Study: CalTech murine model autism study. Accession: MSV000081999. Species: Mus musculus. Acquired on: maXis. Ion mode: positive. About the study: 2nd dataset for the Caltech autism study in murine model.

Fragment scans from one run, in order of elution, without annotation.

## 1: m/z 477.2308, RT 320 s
1) 85.1012 = 0.114
2) 124.0108 = 0.109
3) 131.0010 = 0.122
4) 137.1342 = 0.135
5) 179.0011 = 0.218
6) 190.9595 = 0.127
7) 237.0742 = 0.122
8) 259.9924 = 0.109
9) 310.3127 = 0.332
10) 322.0532 = 0.162
11) 338.2027 = 0.114
12) 341.3057 = 1.000
13) 342.0251 = 0.144
14) 375.1682 = 0.114
15) 449.7866 = 0.114
16) 451.7609 = 0.114
17) 469.1969 = 0.140
18) 475.3146 = 0.183

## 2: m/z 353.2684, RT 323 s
1) 79.0581 = 0.352
2) 109.1020 = 0.174
3) 136.1227 = 0.126
4) 136.9317 = 0.148
5) 149.1338 = 0.426
6) 163.1499 = 0.193
7) 258.0096 = 0.141
8) 261.2213 = 1.000
9) 262.2241 = 0.370
10) 264.2481 = 0.111
11) 287.1993 = 0.122
12) 323.2448 = 0.126
13) 328.9817 = 0.200
14) 331.3104 = 0.104
15) 334.1694 = 0.107
16) 334.3532 = 0.126
17) 335.1904 = 0.141
18) 353.2722 = 0.811

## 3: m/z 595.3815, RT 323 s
1) 129.1014 = 0.032
2) 186.0836 = 0.032
3) 243.0708 = 0.039
4) 317.1771 = 0.056
5) 336.1987 = 0.037
6) 341.1129 = 0.043
7) 349.8842 = 0.031
8) 364.0534 = 0.034
9) 368.1475 = 0.051
10) 381.2055 = 0.033
11) 386.0278 = 0.033
12) 416.2059 = 0.048
13) 498.7409 = 0.032
14) 546.8421 = 0.034
15) 563.3115 = 0.032
16) 592.3679 = 0.077
17) 593.4613 = 0.033
18) 595.3801 = 1.000

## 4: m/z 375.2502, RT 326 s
1) 84.0816 = 0.045
2) 96.0914 = 0.036
3) 129.0533 = 0.036
4) 151.1497 = 0.027
5) 173.1319 = 0.031
6) 175.9236 = 0.034
7) 189.1313 = 0.033
8) 268.8347 = 0.033
9) 285.1094 = 0.034
10) 291.9781 = 0.040
11) 297.1213 = 0.060
12) 307.1301 = 0.036
13) 324.0893 = 0.040
14) 330.1776 = 0.028
15) 338.0878 = 0.034
16) 343.9964 = 0.036
17) 373.2581 = 0.145
18) 375.2503 = 1.000

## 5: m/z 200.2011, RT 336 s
1) 79.0556 = 0.049
2) 84.0818 = 0.126
3) 98.0574 = 0.028
4) 140.9955 = 0.058
5) 155.0817 = 0.070
6) 177.9622 = 0.061
7) 182.1704 = 0.047
8) 182.1933 = 0.042
9) 189.9369 = 0.040
10) 194.9696 = 0.058
11) 200.2030 = 1.000

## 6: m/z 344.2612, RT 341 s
1) 79.0205 = 0.049
2) 79.0557 = 0.080
3) 81.0699 = 0.126
4) 82.0760 = 0.058
5) 101.0456 = 0.117
6) 136.9280 = 0.062
7) 149.1320 = 0.053
8) 155.0904 = 0.060
9) 164.9801 = 0.053
10) 183.1063 = 0.057
11) 192.9608 = 0.068
12) 240.2647 = 0.120
13) 278.8781 = 0.053
14) 281.1755 = 0.055
15) 298.2411 = 0.051
16) 310.2845 = 0.064
17) 342.3361 = 0.078
18) 344.2613 = 1.000

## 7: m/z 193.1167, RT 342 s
1) 111.1167 = 0.188
2) 120.0796 = 0.259
3) 130.9922 = 0.125
4) 135.0432 = 1.000
5) 149.0005 = 0.125
6) 153.9368 = 0.232
7) 162.0201 = 0.339
8) 168.9489 = 0.223
9) 172.0315 = 0.322
10) 175.0258 = 0.241

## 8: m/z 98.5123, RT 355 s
1) 78.0001 = 0.173
2) 87.0039 = 1.000
3) 87.1001 = 0.179
4) 89.0084 = 0.184
5) 90.9476 = 0.101
6) 95.0311 = 0.151
7) 96.0095 = 0.849
8) 96.1215 = 0.106
9) 97.0118 = 0.335

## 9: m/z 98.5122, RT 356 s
1) 87.0048 = 1.000
2) 90.9438 = 0.090
3) 95.0075 = 0.144
4) 96.0061 = 0.587

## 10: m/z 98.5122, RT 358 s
1) 81.0149 = 0.146
2) 81.9363 = 0.137
3) 87.0038 = 0.695
4) 88.0237 = 0.186
5) 90.9510 = 0.133
6) 95.0312 = 0.119
7) 96.0102 = 1.000

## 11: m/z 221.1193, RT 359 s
1) 84.9595 = 0.109
2) 91.0565 = 0.128
3) 93.0693 = 0.088
4) 105.0035 = 0.099
5) 117.0668 = 0.095
6) 121.0984 = 0.117
7) 131.0024 = 0.157
8) 145.0674 = 0.113
9) 167.0245 = 0.109
10) 178.9545 = 0.139
11) 179.9409 = 0.117
12) 180.9868 = 0.117
13) 185.0132 = 0.109
14) 190.0787 = 0.102
15) 196.9507 = 0.124
16) 197.9824 = 0.095
17) 199.1113 = 0.117
18) 221.1213 = 1.000

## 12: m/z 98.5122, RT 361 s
1) 78.0002 = 0.177
2) 86.0077 = 0.149
3) 87.0048 = 1.000
4) 96.0092 = 0.950
5) 97.0103 = 0.186

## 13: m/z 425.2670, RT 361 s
1) 79.0233 = 0.035
2) 85.0301 = 0.046
3) 88.0375 = 0.039
4) 101.0738 = 0.041
5) 137.1314 = 0.046
6) 163.1511 = 0.049
7) 228.0186 = 0.075
8) 235.1003 = 0.035
9) 327.1523 = 0.037
10) 336.1395 = 0.054
11) 374.0969 = 0.039
12) 385.2520 = 0.071
13) 405.1433 = 0.057
14) 405.7919 = 0.043
15) 407.2573 = 0.043
16) 422.7399 = 0.042
17) 423.2741 = 0.057
18) 425.2654 = 1.000

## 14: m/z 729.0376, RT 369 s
1) 243.1439 = 0.043
2) 374.2573 = 0.305
3) 374.7586 = 0.144
4) 375.2620 = 0.038
5) 377.2658 = 1.000
6) 378.2701 = 0.160
7) 551.3966 = 0.165
8) 551.8987 = 0.108
9) 552.3988 = 0.048

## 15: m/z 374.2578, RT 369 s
1) 95.0875 = 0.037
2) 112.0283 = 0.085
3) 131.0015 = 0.119
4) 149.0121 = 0.092
5) 167.0233 = 0.043
6) 175.1392 = 0.031
7) 179.1417 = 0.032
8) 197.1173 = 0.037
9) 206.1214 = 0.063
10) 223.0511 = 0.046
11) 243.1470 = 0.032
12) 263.2346 = 0.070
13) 319.1949 = 0.069
14) 337.2010 = 0.273
15) 337.2728 = 0.063
16) 338.2049 = 0.035
17) 355.2203 = 0.029
18) 374.2578 = 1.000

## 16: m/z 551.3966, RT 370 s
1) 131.0014 = 0.047
2) 149.0115 = 0.028
3) 167.0077 = 0.021
4) 197.1241 = 0.048
5) 206.1224 = 0.070
6) 223.0514 = 0.027
7) 242.2844 = 0.024
8) 243.1434 = 0.107
9) 263.2367 = 0.034
10) 337.2061 = 0.105
11) 338.2074 = 0.066
12) 374.2590 = 1.000
13) 374.7599 = 0.385
14) 375.2633 = 0.091
15) 375.7628 = 0.031
16) 376.2584 = 0.031
17) 549.3040 = 0.028
18) 551.3997 = 0.094

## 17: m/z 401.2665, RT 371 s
1) 121.0985 = 0.022
2) 145.1022 = 0.031
3) 147.1162 = 0.026
4) 153.9238 = 0.016
5) 161.1012 = 0.016
6) 171.1169 = 0.014
7) 183.1251 = 0.026
8) 223.0384 = 0.019
9) 225.1651 = 0.016
10) 243.1827 = 0.016
11) 276.1688 = 0.014
12) 293.3420 = 0.016
13) 311.2902 = 0.026
14) 371.2242 = 0.018
15) 373.1783 = 0.015
16) 398.7617 = 0.038
17) 399.2585 = 0.037
18) 401.2659 = 1.000

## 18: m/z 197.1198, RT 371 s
1) 82.0733 = 0.107
2) 91.0514 = 0.081
3) 93.0680 = 0.178
4) 95.0875 = 0.356
5) 121.1015 = 0.164
6) 124.9533 = 0.094
7) 130.9997 = 0.718
8) 132.0051 = 0.094
9) 133.0053 = 0.091
10) 137.0110 = 0.104
11) 149.0124 = 1.000
12) 166.9929 = 0.131
13) 167.0214 = 0.634
14) 168.0089 = 0.084
15) 175.9610 = 0.134
16) 183.1131 = 0.138
17) 185.0359 = 0.131
18) 197.1180 = 0.661

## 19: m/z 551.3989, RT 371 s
1) 131.0025 = 0.058
2) 133.0870 = 0.079
3) 149.0128 = 0.060
4) 177.1093 = 0.056
5) 197.1192 = 0.049
6) 198.1211 = 0.061
7) 206.1187 = 0.095
8) 243.1447 = 0.083
9) 319.1976 = 0.046
10) 337.1998 = 0.125
11) 338.2057 = 0.067
12) 374.2578 = 1.000
13) 374.7587 = 0.520
14) 375.2624 = 0.098
15) 375.7648 = 0.062
16) 393.2459 = 0.058
17) 548.2913 = 0.065
18) 551.3940 = 0.062

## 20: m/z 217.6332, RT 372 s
1) 79.0564 = 0.062
2) 100.9913 = 0.103
3) 109.1020 = 0.085
4) 121.1001 = 0.066
5) 131.0025 = 0.313
6) 140.0046 = 0.076
7) 149.0114 = 0.489
8) 159.1183 = 0.099
9) 161.1309 = 0.066
10) 167.0239 = 0.266
11) 168.0922 = 0.062
12) 175.1492 = 0.062
13) 197.0605 = 0.066
14) 197.0955 = 0.074
15) 197.1202 = 0.472
16) 206.1269 = 1.000
17) 207.1334 = 0.085
18) 215.1331 = 0.066

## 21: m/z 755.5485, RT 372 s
1) 131.0005 = 0.021
2) 184.0736 = 0.176
3) 221.1221 = 0.068
4) 337.2029 = 0.044
5) 374.2635 = 0.032
6) 377.2643 = 0.238
7) 378.2689 = 0.045
8) 386.2609 = 0.066
9) 386.7693 = 0.027
10) 398.2605 = 0.184
11) 398.7598 = 0.086
12) 401.2649 = 1.000
13) 402.2692 = 0.280
14) 563.3978 = 0.025
15) 575.4042 = 0.099
16) 575.8959 = 0.023
17) 576.3969 = 0.029
18) 752.5509 = 0.025

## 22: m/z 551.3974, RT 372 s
1) 123.1218 = 0.034
2) 131.0010 = 0.052
3) 135.1176 = 0.058
4) 149.0141 = 0.044
5) 167.0231 = 0.056
6) 197.1210 = 0.073
7) 206.1227 = 0.150
8) 243.1434 = 0.034
9) 319.1954 = 0.045
10) 337.2053 = 0.256
11) 337.2758 = 0.038
12) 355.2177 = 0.071
13) 371.2281 = 0.031
14) 373.4163 = 0.037
15) 374.2574 = 1.000
16) 374.7608 = 0.421
17) 375.2624 = 0.112
18) 551.3982 = 0.195

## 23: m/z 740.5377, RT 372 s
1) 130.9998 = 0.089
2) 149.0143 = 0.105
3) 184.0733 = 0.105
4) 209.1214 = 0.263
5) 335.1656 = 0.202
6) 337.2025 = 0.194
7) 343.1919 = 0.094
8) 374.2613 = 0.372
9) 374.7610 = 0.247
10) 382.2436 = 0.224
11) 382.7476 = 0.105
12) 386.2562 = 1.000
13) 386.7617 = 0.396
14) 387.2490 = 0.102
15) 551.9000 = 0.083
16) 563.3962 = 0.439
17) 563.8980 = 0.489
18) 564.3990 = 0.087

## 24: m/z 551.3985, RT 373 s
1) 81.0708 = 0.027
2) 112.0291 = 0.024
3) 131.0017 = 0.040
4) 149.0144 = 0.034
5) 167.0198 = 0.029
6) 197.1185 = 0.123
7) 206.1264 = 0.050
8) 243.1457 = 0.071
9) 263.2426 = 0.025
10) 319.1948 = 0.067
11) 337.2041 = 0.217
12) 338.2133 = 0.032
13) 374.2577 = 1.000
14) 374.7589 = 0.460
15) 375.2599 = 0.146
16) 375.7627 = 0.031
17) 376.2561 = 0.033
18) 551.3954 = 0.101

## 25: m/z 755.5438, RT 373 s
1) 184.0731 = 0.144
2) 221.1166 = 0.043
3) 337.2039 = 0.028
4) 377.2655 = 0.244
5) 378.2670 = 0.090
6) 386.2572 = 0.036
7) 398.2581 = 0.142
8) 398.7620 = 0.088
9) 400.2145 = 0.021
10) 401.2659 = 1.000
11) 402.2693 = 0.235
12) 403.2739 = 0.041
13) 563.8979 = 0.021
14) 575.3995 = 0.070
15) 575.8992 = 0.076
16) 576.8993 = 0.026

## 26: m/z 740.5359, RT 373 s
1) 184.0757 = 0.167
2) 209.1193 = 0.125
3) 263.2382 = 0.129
4) 335.1663 = 0.290
5) 337.2058 = 0.144
6) 374.2576 = 0.461
7) 374.7604 = 0.283
8) 375.2588 = 0.096
9) 382.2404 = 0.195
10) 382.7461 = 0.174
11) 383.2452 = 0.312
12) 386.2587 = 1.000
13) 386.7608 = 0.502
14) 409.2030 = 0.194
15) 551.3958 = 0.206
16) 563.3946 = 0.487
17) 563.9022 = 0.300
18) 564.4013 = 0.149

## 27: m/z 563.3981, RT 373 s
1) 209.1177 = 0.631
2) 218.1230 = 0.378
3) 243.1514 = 0.231
4) 245.2231 = 0.323
5) 263.2385 = 0.560
6) 336.1690 = 0.348
7) 337.2706 = 0.286
8) 343.1984 = 0.443
9) 361.2066 = 0.237
10) 374.2590 = 0.539
11) 374.7641 = 0.298
12) 383.2463 = 0.575
13) 383.7617 = 0.366
14) 384.2423 = 0.360
15) 386.2595 = 1.000
16) 386.7614 = 0.908
17) 387.2638 = 0.271
18) 409.1931 = 0.252

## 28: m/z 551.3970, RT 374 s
1) 131.0016 = 0.083
2) 149.0114 = 0.055
3) 167.0220 = 0.023
4) 197.1192 = 0.115
5) 206.1257 = 0.090
6) 243.1411 = 0.040
7) 263.2369 = 0.042
8) 319.1936 = 0.099
9) 337.2043 = 0.343
10) 338.2099 = 0.070
11) 355.2142 = 0.034
12) 374.2582 = 1.000
13) 374.7604 = 0.374
14) 375.2592 = 0.082
15) 375.7628 = 0.024
16) 376.2547 = 0.033
17) 393.2294 = 0.033
18) 551.3994 = 0.138

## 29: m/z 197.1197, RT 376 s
1) 81.0695 = 0.214
2) 91.0503 = 0.042
3) 95.0882 = 0.086
4) 98.9747 = 0.074
5) 108.0856 = 0.043
6) 109.0997 = 0.058
7) 110.1038 = 0.045
8) 121.1031 = 0.064
9) 131.0016 = 0.457
10) 133.1003 = 0.056
11) 134.9953 = 0.058
12) 135.1127 = 0.054
13) 137.0082 = 0.050
14) 148.8872 = 0.047
15) 149.0122 = 1.000
16) 167.0220 = 0.484
17) 185.0320 = 0.054
18) 197.1212 = 0.770

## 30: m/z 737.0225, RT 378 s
1) 184.0737 = 0.332
2) 263.2383 = 0.264
3) 335.1662 = 0.406
4) 337.2711 = 0.112
5) 377.2650 = 0.642
6) 378.2703 = 1.000
7) 379.2722 = 0.639
8) 380.2774 = 0.109
9) 382.2452 = 0.617
10) 382.7468 = 0.207
11) 383.2462 = 0.319
12) 383.7484 = 0.115
13) 384.2438 = 0.096
14) 409.2028 = 0.335
15) 559.3829 = 0.312
16) 559.8837 = 0.220
17) 560.3831 = 0.141
18) 734.5746 = 0.142

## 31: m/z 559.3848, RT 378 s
1) 109.1026 = 0.207
2) 245.2244 = 0.184
3) 263.2390 = 0.545
4) 333.1614 = 0.159
5) 335.1678 = 0.818
6) 336.1694 = 0.196
7) 337.2796 = 0.105
8) 353.1731 = 0.143
9) 355.2867 = 0.116
10) 381.2482 = 0.230
11) 382.2448 = 1.000
12) 382.7470 = 0.465
13) 383.2512 = 0.323
14) 383.7495 = 0.137
15) 384.2492 = 0.153
16) 384.7449 = 0.235
17) 409.2049 = 0.904
18) 410.2035 = 0.144

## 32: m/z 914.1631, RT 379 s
1) 263.2382 = 0.697
2) 335.1693 = 0.817
3) 336.1674 = 0.217
4) 337.2722 = 0.246
5) 353.1793 = 0.191
6) 374.2567 = 0.169
7) 382.2437 = 0.571
8) 382.7435 = 0.407
9) 383.2458 = 0.375
10) 386.2616 = 0.295
11) 409.2055 = 0.533
12) 410.2100 = 0.279
13) 558.8870 = 0.173
14) 559.3831 = 1.000
15) 559.8852 = 0.551
16) 560.3864 = 0.778
17) 560.8782 = 0.158
18) 563.3959 = 0.275

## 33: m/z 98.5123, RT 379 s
1) 87.0037 = 1.000
2) 93.0433 = 0.110
3) 95.0316 = 0.316
4) 96.0071 = 0.757

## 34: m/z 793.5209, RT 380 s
1) 82.9444 = 0.096
2) 184.0730 = 0.215
3) 319.1900 = 0.222
4) 337.2030 = 1.000
5) 393.2323 = 0.245
6) 394.2337 = 0.078
7) 435.2196 = 0.154
8) 436.2393 = 0.082
9) 437.2152 = 0.133
10) 439.2372 = 0.814
11) 440.2444 = 0.089
12) 588.3981 = 0.076
13) 605.5510 = 0.297
14) 606.5542 = 0.271
15) 651.5367 = 0.109
16) 790.5654 = 0.156
17) 790.6141 = 0.082
18) 793.5208 = 0.118

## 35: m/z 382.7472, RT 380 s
1) 88.9123 = 0.121
2) 95.0849 = 0.163
3) 135.1216 = 0.230
4) 144.9759 = 0.131
5) 148.1190 = 0.124
6) 172.1174 = 0.167
7) 233.0147 = 0.199
8) 245.2216 = 0.259
9) 253.0685 = 0.138
10) 253.1308 = 0.135
11) 263.2347 = 0.964
12) 271.0496 = 0.145
13) 331.1404 = 0.181
14) 333.1506 = 0.252
15) 335.1696 = 1.000
16) 336.1714 = 0.223
17) 337.2761 = 0.379
18) 353.1737 = 0.280

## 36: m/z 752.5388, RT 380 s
1) 221.1209 = 0.267
2) 317.1764 = 0.108
3) 337.2114 = 0.166
4) 374.2570 = 0.309
5) 377.2684 = 0.232
6) 398.2567 = 1.000
7) 398.7607 = 0.311
8) 399.2629 = 0.369
9) 399.7689 = 0.215
10) 401.2265 = 0.134
11) 401.2665 = 0.634
12) 575.3992 = 0.389
13) 575.9058 = 0.330
14) 576.4044 = 0.252
15) 576.9094 = 0.206
16) 577.4069 = 0.165
17) 577.8986 = 0.119
18) 750.5474 = 0.111

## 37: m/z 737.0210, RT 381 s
1) 184.0727 = 0.932
2) 263.2378 = 0.211
3) 335.1687 = 0.466
4) 336.1731 = 0.163
5) 337.2705 = 0.120
6) 377.2688 = 0.661
7) 378.2696 = 1.000
8) 379.2704 = 0.772
9) 380.2749 = 0.108
10) 382.2477 = 0.569
11) 382.7457 = 0.325
12) 383.2492 = 0.278
13) 383.7478 = 0.135
14) 384.2505 = 0.109
15) 386.2576 = 0.235
16) 409.2041 = 0.251
17) 410.2042 = 0.110
18) 559.3831 = 0.172

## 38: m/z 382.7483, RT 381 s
1) 83.0878 = 0.187
2) 95.0850 = 0.145
3) 103.0512 = 0.122
4) 119.0838 = 0.122
5) 217.1004 = 0.145
6) 245.2280 = 0.359
7) 255.0650 = 0.229
8) 263.2347 = 0.721
9) 275.0733 = 0.183
10) 331.1355 = 0.126
11) 333.1555 = 0.240
12) 335.1649 = 1.000
13) 336.1670 = 0.191
14) 337.2887 = 0.317
15) 351.1622 = 0.275
16) 353.1852 = 0.267
17) 380.2847 = 0.218
18) 381.2365 = 0.145

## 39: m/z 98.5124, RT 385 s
1) 78.0004 = 0.147
2) 87.0037 = 1.000
3) 87.0946 = 0.124
4) 96.0092 = 0.605
5) 97.0083 = 0.083

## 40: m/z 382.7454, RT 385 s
1) 95.0880 = 0.390
2) 183.0334 = 0.131
3) 192.0356 = 0.148
4) 212.7802 = 0.136
5) 221.0576 = 0.140
6) 245.1984 = 0.165
7) 247.2310 = 0.195
8) 263.2363 = 0.737
9) 264.2368 = 0.275
10) 284.7625 = 0.144
11) 313.1041 = 0.140
12) 333.1649 = 0.343
13) 335.1661 = 1.000
14) 336.1699 = 0.470
15) 337.2719 = 0.305
16) 338.2845 = 0.178
17) 354.1801 = 0.182
18) 380.2782 = 0.178

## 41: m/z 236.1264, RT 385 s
1) 79.0210 = 0.229
2) 81.0704 = 0.085
3) 109.0983 = 0.081
4) 125.0925 = 0.077
5) 131.0033 = 0.584
6) 134.1053 = 0.085
7) 149.0147 = 0.243
8) 149.0531 = 0.099
9) 149.1319 = 0.070
10) 152.9566 = 0.123
11) 160.9861 = 0.077
12) 162.0770 = 0.077
13) 163.1579 = 0.141
14) 167.0312 = 0.127
15) 197.1202 = 1.000
16) 200.7779 = 0.095
17) 206.1227 = 0.419
18) 236.1297 = 0.373

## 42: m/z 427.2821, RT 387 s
1) 125.0073 = 0.044
2) 126.0330 = 0.080
3) 131.0021 = 0.078
4) 147.0578 = 0.038
5) 161.1331 = 0.056
6) 175.1308 = 0.039
7) 190.0409 = 0.055
8) 207.0678 = 0.040
9) 248.1362 = 0.158
10) 257.1482 = 0.051
11) 319.2014 = 0.045
12) 337.2076 = 0.091
13) 374.2558 = 0.318
14) 375.2346 = 0.042
15) 375.2625 = 0.077
16) 425.2631 = 0.162
17) 425.7779 = 0.048
18) 427.2791 = 1.000

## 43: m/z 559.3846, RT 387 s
1) 83.0842 = 0.164
2) 123.1177 = 0.143
3) 263.2358 = 0.734
4) 334.1742 = 0.194
5) 335.1654 = 1.000
6) 336.1655 = 0.158
7) 337.1667 = 0.146
8) 337.2765 = 0.254
9) 350.1242 = 0.143
10) 351.1617 = 0.194
11) 353.1959 = 0.164
12) 381.1456 = 0.146
13) 382.2425 = 0.227
14) 383.2387 = 0.266
15) 383.7432 = 0.334
16) 409.2016 = 0.761
17) 410.2076 = 0.254
18) 411.2016 = 0.275

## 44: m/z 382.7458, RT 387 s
1) 137.1356 = 0.126
2) 147.1114 = 0.133
3) 151.1535 = 0.234
4) 161.1342 = 0.315
5) 167.0236 = 0.196
6) 206.1096 = 0.143
7) 226.0345 = 0.140
8) 245.2290 = 0.325
9) 263.2396 = 0.542
10) 264.2384 = 0.150
11) 281.2444 = 0.206
12) 296.7996 = 0.126
13) 333.1673 = 0.325
14) 335.1210 = 0.126
15) 335.1670 = 1.000
16) 336.1764 = 0.556
17) 353.1729 = 0.164
18) 381.1403 = 0.133

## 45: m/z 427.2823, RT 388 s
1) 122.1013 = 0.011
2) 126.0319 = 0.033
3) 149.0986 = 0.011
4) 190.0394 = 0.017
5) 201.0256 = 0.017
6) 206.1254 = 0.015
7) 248.1413 = 0.137
8) 257.9746 = 0.015
9) 320.8040 = 0.013
10) 337.2057 = 0.012
11) 337.7710 = 0.014
12) 343.1982 = 0.012
13) 374.2546 = 0.035
14) 374.7620 = 0.046
15) 375.2625 = 0.012
16) 407.7825 = 0.013
17) 425.2661 = 0.066
18) 427.2811 = 1.000

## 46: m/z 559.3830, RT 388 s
1) 245.2261 = 0.223
2) 263.2353 = 0.771
3) 264.2399 = 0.358
4) 333.1439 = 0.294
5) 335.1657 = 0.942
6) 337.2742 = 0.449
7) 353.1761 = 0.270
8) 381.7359 = 0.257
9) 382.2470 = 1.000
10) 382.7466 = 0.652
11) 383.2481 = 0.672
12) 384.2488 = 0.274
13) 384.7453 = 0.213
14) 386.2505 = 0.247
15) 407.2083 = 0.277
16) 409.2031 = 0.926
17) 410.2057 = 0.247
18) 413.2083 = 0.287

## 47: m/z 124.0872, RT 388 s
1) 99.9457 = 0.129
2) 114.9653 = 0.120
3) 124.0849 = 1.000

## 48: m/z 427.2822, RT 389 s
1) 104.0183 = 0.010
2) 120.0192 = 0.013
3) 190.0372 = 0.028
4) 206.1207 = 0.011
5) 208.0436 = 0.010
6) 248.1421 = 0.060
7) 337.2073 = 0.017
8) 341.0726 = 0.011
9) 359.0153 = 0.010
10) 374.2629 = 0.115
11) 374.7586 = 0.068
12) 375.2527 = 0.010
13) 376.2586 = 0.024
14) 376.7780 = 0.011
15) 409.2719 = 0.011
16) 425.2774 = 0.051
17) 425.3430 = 0.011
18) 427.2813 = 1.000

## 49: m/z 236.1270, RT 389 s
1) 79.0207 = 0.313
2) 81.0176 = 0.123
3) 81.0473 = 0.103
4) 91.0533 = 0.099
5) 97.0634 = 0.161
6) 122.9995 = 0.136
7) 123.1270 = 0.144
8) 133.0871 = 0.111
9) 149.0123 = 0.342
10) 150.0765 = 0.103
11) 159.1139 = 0.099
12) 167.0178 = 0.119
13) 197.1212 = 0.432
14) 206.1261 = 1.000
15) 214.9932 = 0.111
16) 217.1936 = 0.091
17) 227.0215 = 0.103
18) 236.1242 = 0.432

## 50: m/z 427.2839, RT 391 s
1) 97.0632 = 0.051
2) 126.0294 = 0.204
3) 131.0030 = 0.129
4) 175.1411 = 0.043
5) 203.0604 = 0.045
6) 206.1238 = 0.078
7) 248.1425 = 0.348
8) 250.1510 = 0.045
9) 336.0699 = 0.046
10) 337.2027 = 0.159
11) 343.1998 = 0.055
12) 374.2557 = 0.371
13) 374.7617 = 0.159
14) 375.2704 = 0.064
15) 375.7628 = 0.119
16) 393.2275 = 0.055
17) 425.2816 = 0.087
18) 427.2836 = 1.000

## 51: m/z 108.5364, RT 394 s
1) 87.0058 = 1.000
2) 95.0044 = 0.076
3) 96.0099 = 0.186
4) 98.0157 = 0.400
5) 105.0161 = 0.241

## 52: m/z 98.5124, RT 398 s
1) 87.0038 = 1.000
2) 95.0107 = 0.447
3) 96.0108 = 0.855
4) 97.0095 = 0.355

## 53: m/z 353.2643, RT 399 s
1) 90.0162 = 0.053
2) 107.0847 = 0.061
3) 125.0248 = 0.059
4) 131.0869 = 0.053
5) 184.0734 = 0.164
6) 239.0189 = 0.080
7) 245.2259 = 0.092
8) 262.0901 = 0.088
9) 263.2363 = 0.070
10) 264.2359 = 0.100
11) 276.0689 = 0.057
12) 282.2865 = 0.076
13) 318.0064 = 0.055
14) 337.2820 = 0.102
15) 343.2910 = 0.129
16) 343.7909 = 0.068
17) 351.2669 = 0.088
18) 353.2644 = 1.000

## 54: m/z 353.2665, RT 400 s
1) 79.0202 = 0.062
2) 124.9963 = 0.112
3) 155.1240 = 0.065
4) 162.0415 = 0.065
5) 175.0398 = 0.062
6) 184.0717 = 0.078
7) 189.0020 = 0.065
8) 193.9966 = 0.071
9) 214.9608 = 0.060
10) 243.1551 = 0.071
11) 311.1856 = 0.091
12) 315.0984 = 0.074
13) 316.1038 = 0.098
14) 329.1543 = 0.091
15) 329.2032 = 0.114
16) 332.1662 = 0.091
17) 344.7909 = 0.071
18) 353.2681 = 1.000

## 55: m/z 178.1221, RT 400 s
1) 91.0607 = 0.083
2) 101.0044 = 0.165
3) 118.9960 = 0.036
4) 119.0468 = 0.057
5) 128.1112 = 0.065
6) 160.0563 = 0.036
7) 178.1207 = 1.000

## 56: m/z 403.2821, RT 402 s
1) 105.0673 = 0.039
2) 135.0826 = 0.031
3) 215.1830 = 0.032
4) 243.1726 = 0.044
5) 295.2451 = 0.032
6) 298.2679 = 0.119
7) 300.2630 = 0.041
8) 313.2110 = 0.044
9) 319.1006 = 0.041
10) 329.2226 = 0.052
11) 331.2412 = 0.037
12) 343.1806 = 0.040
13) 359.1878 = 0.037
14) 379.8243 = 0.036
15) 394.7508 = 0.032
16) 401.2664 = 0.053
17) 401.3234 = 0.039
18) 403.2779 = 1.000

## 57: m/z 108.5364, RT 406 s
1) 87.0046 = 0.965
2) 95.0328 = 0.621
3) 96.0088 = 1.000
4) 98.0198 = 0.517
5) 107.0162 = 0.431

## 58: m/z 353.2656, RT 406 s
1) 131.0901 = 0.045
2) 137.0263 = 0.046
3) 137.0941 = 0.042
4) 150.1026 = 0.048
5) 184.0747 = 0.103
6) 189.0026 = 0.045
7) 195.0686 = 0.067
8) 210.0791 = 0.065
9) 213.0421 = 0.043
10) 224.1310 = 0.043
11) 245.2290 = 0.065
12) 263.2264 = 0.072
13) 313.1436 = 0.068
14) 313.2095 = 0.070
15) 329.1577 = 0.175
16) 331.2121 = 0.109
17) 350.7645 = 0.057
18) 353.2666 = 1.000

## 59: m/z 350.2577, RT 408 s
1) 112.0277 = 0.328
2) 130.9980 = 0.093
3) 149.0134 = 0.079
4) 182.0916 = 0.066
5) 223.0532 = 0.116
6) 231.1370 = 0.145
7) 233.1404 = 0.066
8) 239.2396 = 0.087
9) 240.1458 = 0.106
10) 284.1979 = 0.064
11) 313.2068 = 0.073
12) 313.2836 = 0.158
13) 314.2076 = 0.100
14) 323.0887 = 0.068
15) 331.2126 = 0.386
16) 339.2042 = 0.064
17) 343.2777 = 0.062
18) 350.2573 = 1.000

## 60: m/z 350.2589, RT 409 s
1) 85.1004 = 0.058
2) 131.0035 = 0.096
3) 149.0093 = 0.105
4) 184.0768 = 0.063
5) 189.0088 = 0.060
6) 199.0283 = 0.047
7) 203.0190 = 0.052
8) 225.0569 = 0.051
9) 268.2274 = 0.042
10) 277.1023 = 0.042
11) 313.2030 = 0.169
12) 313.2739 = 0.058
13) 327.1596 = 0.105
14) 331.2178 = 0.246
15) 331.2865 = 0.114
16) 332.2875 = 0.069
17) 348.2579 = 0.055
18) 350.2640 = 1.000
